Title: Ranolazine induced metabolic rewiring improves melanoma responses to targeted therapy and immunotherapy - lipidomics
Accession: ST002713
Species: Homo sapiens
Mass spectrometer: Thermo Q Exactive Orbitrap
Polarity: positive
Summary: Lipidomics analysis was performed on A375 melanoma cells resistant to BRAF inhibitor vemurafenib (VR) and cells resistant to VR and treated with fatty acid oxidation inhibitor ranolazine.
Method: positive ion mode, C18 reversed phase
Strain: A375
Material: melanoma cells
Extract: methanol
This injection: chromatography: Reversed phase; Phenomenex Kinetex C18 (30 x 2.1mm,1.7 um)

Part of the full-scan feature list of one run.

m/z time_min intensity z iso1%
284.841 0.22 5.4e5 - -
257.949 0.22 4.0e5 - -
164.930 0.24 2.7e7 - -
220.909 0.24 1.2e7 - -
222.906 0.24 7.8e6 - -
222.889 0.24 7.5e6 - -
280.847 0.24 5.9e6 - -
420.827 0.24 4.4e6 - -
302.829 0.24 4.3e6 - -
418.830 0.24 3.5e6 - -
278.868 0.24 3.3e6 - -
280.865 0.24 3.0e6 - -
304.826 0.24 2.7e6 - -
217.105 0.24 2.5e6 - -
478.785 0.24 2.3e6 - -
224.886 0.24 2.3e6 - -
360.871 0.24 2.3e6 - -
500.833 0.24 2.2e6 - -
362.868 0.24 2.1e6 - -
137.071 0.24 2.1e6 - -
422.824 0.24 2.0e6 - -
560.789 0.24 1.9e6 - -
536.744 0.24 1.8e6 - -
480.783 0.24 1.6e6 - -
642.791 0.24 1.5e6 - -
476.789 0.24 1.5e6 - -
618.747 0.24 1.4e6 - -
538.741 0.24 1.3e6 - -
504.827 0.24 1.3e6 - -
558.792 0.24 1.2e6 - -
261.131 0.24 1.2e6 - -
224.904 0.24 1.2e6 - -
360.788 0.24 1.2e6 - -
362.785 0.24 1.2e6 - -
562.786 0.24 1.2e6 - -
203.053 0.24 1.2e6 - -
282.862 0.24 1.1e6 - -
422.788 0.24 9.0e5 - -
640.795 0.24 8.9e5 - -
270.797 0.24 8.7e5 - -
340.819 0.24 8.6e5 - -
480.747 0.24 8.3e5 - -
702.749 0.24 7.9e5 - -
478.702 0.24 7.8e5 - -
482.744 0.24 7.4e5 - -
364.865 0.24 7.1e5 - -
414.736 0.24 7.1e5 - -
356.777 0.24 6.7e5 - -
472.694 0.24 6.4e5 - -
540.703 0.24 6.3e5 - -
354.780 0.24 5.7e5 - -
412.738 0.24 5.4e5 - -
296.821 0.24 5.3e5 - -
476.705 0.24 4.2e5 - -
298.818 0.24 4.0e5 - -
244.954 0.25 4.8e7 1 5
244.871 0.25 6.8e6 - -
384.915 0.25 5.1e6 - -
442.874 0.25 4.9e6 - -
444.871 0.25 4.8e6 - -
386.912 0.25 3.3e6 - -
524.878 0.25 3.0e6 - -
526.875 0.25 2.8e6 - -
502.830 0.25 2.6e6 - -
606.880 0.25 2.4e6 - -
302.912 0.25 2.3e6 - -
584.833 0.25 2.0e6 - -
304.910 0.25 1.8e6 - -
162.951 0.25 1.7e6 - -
666.836 0.25 1.6e6 - -
582.836 0.25 1.5e6 - -
446.868 0.25 1.4e6 - -
236.883 0.25 1.4e6 - -
664.839 0.25 1.2e6 - -
748.840 0.25 1.2e6 - -
586.830 0.25 1.0e6 - -
238.881 0.25 9.9e5 - -
724.795 0.25 9.8e5 - -
205.068 0.25 9.8e5 - -
458.848 0.25 9.2e5 - -
644.788 0.25 8.1e5 - -
528.872 0.25 8.0e5 - -
584.750 0.25 7.2e5 - -
191.040 0.25 7.2e5 - -
436.801 0.25 7.0e5 - -
176.066 0.25 6.3e5 - -
480.765 0.25 6.2e5 - -
560.705 0.25 6.1e5 - -
502.747 0.25 6.0e5 - -
722.797 0.25 6.0e5 - -
540.851 0.25 5.8e5 - -
782.753 0.25 5.7e5 - -
610.875 0.25 5.6e5 - -
388.909 0.25 5.6e5 - -
434.804 0.25 5.4e5 - -
424.785 0.25 5.1e5 - -
418.746 0.25 4.9e5 - -
504.809 0.25 4.9e5 - -
422.806 0.25 4.8e5 - -
500.749 0.25 4.5e5 - -
478.767 0.25 4.5e5 - -
306.823 0.25 4.4e5 - -
408.960 0.27 1.3e7 1 8
490.963 0.27 1.3e7 1 11
572.966 0.27 7.9e6 1 14
466.919 0.27 7.5e6 1 8
260.928 0.27 7.4e6 - -
293.099 0.27 7.1e6 1 14
280.092 0.27 5.6e6 - -
548.922 0.27 4.9e6 1 12
654.969 0.27 4.6e6 1 16
326.874 0.27 4.4e6 - -
309.073 0.27 3.5e6 - -
326.957 0.27 3.5e6 - -
630.925 0.27 3.1e6 - -
736.972 0.27 3.0e6 - -
712.928 0.27 2.6e6 - -
262.925 0.27 2.5e6 - -
632.923 0.27 2.2e6 - -
608.878 0.27 2.2e6 - -
246.868 0.27 1.9e6 - -
408.876 0.27 1.8e6 - -
265.112 0.27 1.8e6 1 13
794.931 0.27 1.7e6 - -
818.975 0.27 1.7e6 - -
688.883 0.27 1.6e6 - -
714.925 0.27 1.5e6 - -
690.880 0.27 1.5e6 - -
482.893 0.27 1.4e6 - -
384.832 0.27 1.3e6 - -
328.870 0.27 1.3e6 - -
772.884 0.27 1.3e6 - -
364.829 0.27 1.2e6 - -
466.835 0.27 1.1e6 - -
796.928 0.27 1.1e6 - -
770.886 0.27 1.1e6 - -
876.933 0.27 1.1e6 - -
738.970 0.27 1.1e6 - -
630.842 0.27 1.0e6 - -
328.954 0.27 1.0e6 - -
548.838 0.27 9.6e5 - -
564.896 0.27 9.4e5 - -
386.829 0.27 9.3e5 - -
854.887 0.27 8.5e5 - -
608.795 0.27 8.3e5 - -
484.890 0.27 8.3e5 - -
400.890 0.27 8.1e5 - -
900.978 0.27 8.1e5 - -
746.842 0.27 8.0e5 - -
460.845 0.27 8.0e5 - -
830.842 0.27 7.7e5 - -
606.797 0.27 7.6e5 - -
508.934 0.27 7.5e5 - -
526.856 0.27 7.5e5 - -
444.854 0.27 7.4e5 - -
646.898 0.27 7.3e5 - -
426.930 0.27 7.3e5 - -
470.913 0.27 7.1e5 - -
238.862 0.27 7.0e5 - -
444.788 0.27 7.0e5 - -
526.791 0.27 7.0e5 - -
550.836 0.27 6.7e5 - -
524.794 0.27 6.6e5 - -
442.791 0.27 6.6e5 - -
402.886 0.27 6.5e5 - -
632.839 0.27 6.5e5 - -
566.893 0.27 6.5e5 - -
304.892 0.27 6.4e5 - -
318.803 0.27 6.1e5 - -
446.851 0.27 5.4e5 - -
204.923 0.27 5.3e5 - -
648.897 0.27 5.2e5 - -
502.812 0.27 5.1e5 - -
276.902 0.27 5.0e5 - -
542.849 0.27 5.0e5 - -
622.854 0.27 4.8e5 - -
688.800 0.27 4.4e5 - -
600.807 0.27 4.3e5 - -
268.998 0.29 1.3e8 1 6
186.995 0.29 4.5e7 1 4
433.004 0.29 3.8e7 1 12
515.008 0.29 2.8e7 1 13
351.001 0.29 1.6e7 1 9
284.972 0.29 1.3e7 1 6
597.011 0.29 1.2e7 1 18
679.013 0.29 6.8e6 1 18
350.918 0.29 5.1e6 - -
448.978 0.29 4.9e6 - -
202.969 0.29 3.7e6 - -
761.016 0.29 3.6e6 1 22
530.982 0.29 3.3e6 - -
366.975 0.29 2.7e6 1 11
246.933 0.29 2.5e6 - -
843.019 0.29 2.1e6 - -
424.934 0.29 2.0e6 - -
506.937 0.29 1.7e6 - -
292.959 0.29 1.6e6 - -
612.984 0.29 1.5e6 - -
572.883 0.29 1.4e6 - -
492.942 0.29 1.3e6 - -
328.936 0.29 1.3e6 - -
226.988 0.29 1.3e6 - -
654.886 0.29 1.2e6 - -
468.898 0.29 1.1e6 - -
588.940 0.29 1.1e6 - -
254.983 0.29 1.1e6 - -
678.931 0.29 1.0e6 - -
366.892 0.29 8.5e5 - -
670.943 0.29 8.3e5 - -
550.900 0.29 7.5e5 - -
128.954 0.29 7.4e5 - -
410.873 0.29 7.3e5 - -
418.989 0.29 7.2e5 - -
736.889 0.29 7.2e5 - -
468.833 0.29 7.1e5 - -
492.877 0.29 6.9e5 - -
342.931 0.29 5.8e5 - -
500.991 0.29 5.8e5 - -
374.962 0.29 5.2e5 - -
538.969 0.29 5.0e5 - -
300.946 0.29 5.0e5 - -
574.881 0.29 4.8e5 - -
388.874 0.29 4.8e5 - -
231.649 0.29 4.5e5 - -
397.105 0.31 3.5e8 1 22
381.131 0.31 2.5e8 1 21
755.246 0.31 1.6e7 1 42
739.272 0.31 1.3e7 1 46
180.904 0.31 2.6e6 - -
512.262 0.31 9.7e5 - -
127.923 0.31 7.5e5 - -
146.019 0.31 7.4e5 - -
567.118 0.31 7.0e5 - -
456.965 0.31 5.4e5 - -
397.325 0.31 4.3e5 - -
359.149 0.33 2.2e8 1 22
376.175 0.33 8.9e7 1 22
341.138 0.33 1.0e7 1 23
253.107 0.33 1.0e7 1 14
267.086 0.33 4.6e6 1 13
251.091 0.33 4.2e6 1 14
463.134 0.33 4.1e6 1 33
439.089 0.33 1.7e6 1 23
301.141 0.33 1.4e6 - -
498.246 0.33 1.0e6 - -
485.116 0.33 8.1e5 - -
403.112 0.33 6.6e5 1 38
235.096 0.33 6.0e5 - -
545.137 0.33 5.7e5 - -
501.089 0.33 5.5e5 - -
145.050 0.33 4.8e5 - -
219.102 0.33 4.5e5 - -
734.317 0.33 4.3e5 - -
417.202 0.35 7.7e7 1 24
147.065 0.35 3.3e6 - -
249.076 0.35 1.4e6 1 13
446.253 0.37 2.3e6 1 27
404.207 0.39 1.4e6 1 25
390.191 0.39 8.5e5 - -
432.238 0.39 6.6e5 1 32
154.120 0.50 7.2e5 - -
140.105 0.52 6.6e5 1 7
490.081 0.67 3.7e6 1 25
505.234 0.97 1.6e6 1 32
447.181 0.97 4.6e5 1 28
355.285 1.39 1.6e6 1 23
496.341 1.49 1.1e6 1 25
522.357 1.58 5.1e5 1 28
325.236 1.62 1.7e6 - -
285.243 1.62 1.3e6 1 19
303.254 1.62 7.4e5 - -
422.312 1.65 7.6e5 1 23
482.406 1.69 4.4e5 1 27
524.372 1.80 5.3e5 1 27
496.422 1.82 4.0e5 - -
482.325 1.84 7.5e5 1 25
508.377 1.91 4.2e5 1 25
353.266 1.93 1.3e8 1 21
313.274 1.93 6.3e7 1 21
331.284 1.93 4.6e7 1 21
683.543 1.93 9.4e6 1 41
348.311 1.93 7.8e6 1 20
369.240 1.93 4.6e6 1 20
249.254 1.93 3.0e6 - -
239.237 1.93 2.9e6 1 18
691.530 1.93 2.7e6 1 41
257.247 1.93 2.0e6 - -
299.295 1.93 1.3e6 1 19
686.575 1.93 1.3e6 1 42
317.305 1.93 1.3e6 1 25
126.238 1.93 1.1e6 - -
690.533 1.93 6.4e5 - -
515.396 1.93 5.6e5 2 73
707.503 1.93 4.4e5 1 42
727.601 1.95 5.1e6 1 44
726.604 1.95 1.2e6 - -
599.370 1.95 4.1e5 1 37
466.330 1.97 6.2e5 1 28
371.101 1.97 4.0e5 - -
379.282 2.03 1.1e6 1 24
357.300 2.03 5.2e5 - -
367.282 2.05 6.2e5 - -
444.380 2.12 9.4e5 1 27
755.632 2.14 7.5e5 1 46
711.575 2.16 5.4e5 1 43
381.298 2.18 1.0e8 1 23
341.305 2.18 3.9e7 1 23
359.316 2.18 3.5e7 1 23
376.342 2.18 7.1e6 1 22
739.606 2.18 7.1e6 1 49
397.272 2.18 4.4e6 1 22
401.342 2.18 2.8e6 1 31
235.238 2.18 2.5e6 1 11
267.268 2.18 2.3e6 1 16
627.401 2.18 1.8e6 1 37
263.269 2.18 1.7e6 - -
285.279 2.18 1.5e6 1 20
747.592 2.18 1.5e6 1 46
327.326 2.18 1.1e6 1 19
345.337 2.18 1.0e6 1 23
742.639 2.18 6.3e5 1 62
494.361 2.18 5.1e5 - -
250.257 2.18 4.6e5 - -
586.374 2.18 4.3e5 - -
783.664 2.20 3.0e6 1 48
782.667 2.20 6.7e5 - -
628.195 2.20 4.2e5 1 60
149.023 2.29 1.0e7 1 11
391.284 2.31 4.7e7 1 26
413.266 2.31 8.1e6 1 27
449.338 2.31 7.4e6 1 29
279.159 2.31 5.4e6 1 18
209.081 2.31 4.0e6 1 11
191.070 2.31 3.3e6 1 11
478.390 2.31 3.2e6 1 31
167.034 2.31 2.1e6 - -
429.240 2.31 1.5e6 1 28
436.342 2.31 7.4e5 - -
464.374 2.31 5.8e5 - -
492.405 2.31 5.3e5 - -
771.575 2.31 4.9e5 - -
422.327 2.31 4.1e5 - -
371.316 2.33 4.4e6 1 24
1153.721 2.33 5.3e5 1 71
259.191 2.33 4.2e5 - -
368.426 2.35 4.0e5 1 24
655.432 2.37 6.4e7 1 41
614.406 2.37 2.2e7 1 40
684.483 2.37 3.1e6 1 46
597.379 2.37 2.5e6 1 41
619.361 2.37 8.9e5 1 41
714.495 2.37 6.3e5 1 40
670.468 2.37 5.8e5 - -
491.337 2.37 5.4e5 1 29
635.335 2.37 5.1e5 - -
628.422 2.37 5.0e5 1 38
734.497 2.39 4.9e5 1 42
338.342 2.41 4.9e6 1 24
409.329 2.41 1.1e6 - -
549.488 2.41 1.1e6 1 35
852.560 2.41 6.4e5 1 48
575.504 2.43 1.2e6 1 41
760.513 2.43 1.0e6 1 44
599.504 2.43 9.3e5 1 40
876.560 2.43 6.5e5 1 56
835.533 2.43 4.0e5 - -
902.576 2.45 3.0e6 1 53
625.520 2.45 3.0e6 1 45
885.549 2.45 1.1e6 1 54
601.520 2.45 7.9e5 1 47
878.575 2.45 5.4e5 - -
907.531 2.45 4.5e5 - -
786.528 2.48 6.0e5 1 47
810.528 2.48 5.6e5 1 53
419.316 2.48 4.7e5 1 30
563.504 2.48 4.4e5 1 47
748.513 2.48 4.3e5 - -
774.529 2.50 4.7e5 - -
736.512 2.50 4.6e5 - -
613.520 2.50 4.2e5 - -
589.520 2.50 4.0e5 1 39
762.528 2.52 5.5e6 1 46
675.544 2.52 5.1e6 1 41
551.504 2.52 5.7e5 1 37
577.519 2.54 7.2e6 1 41
766.560 2.54 3.7e6 1 44
712.514 2.54 3.0e6 1 48
836.544 2.54 2.7e6 1 61
678.507 2.54 2.6e6 1 40
625.410 2.54 1.5e6 1 40
749.533 2.54 1.5e6 1 47
807.586 2.54 1.2e6 1 50
880.591 2.54 1.1e6 1 49
863.564 2.54 5.6e5 1 54
683.463 2.56 5.2e7 1 45
642.437 2.56 1.6e7 1 41
627.535 2.56 9.3e6 1 45
904.591 2.56 8.5e6 1 51
701.559 2.56 7.3e6 1 45
788.544 2.56 4.1e6 1 46
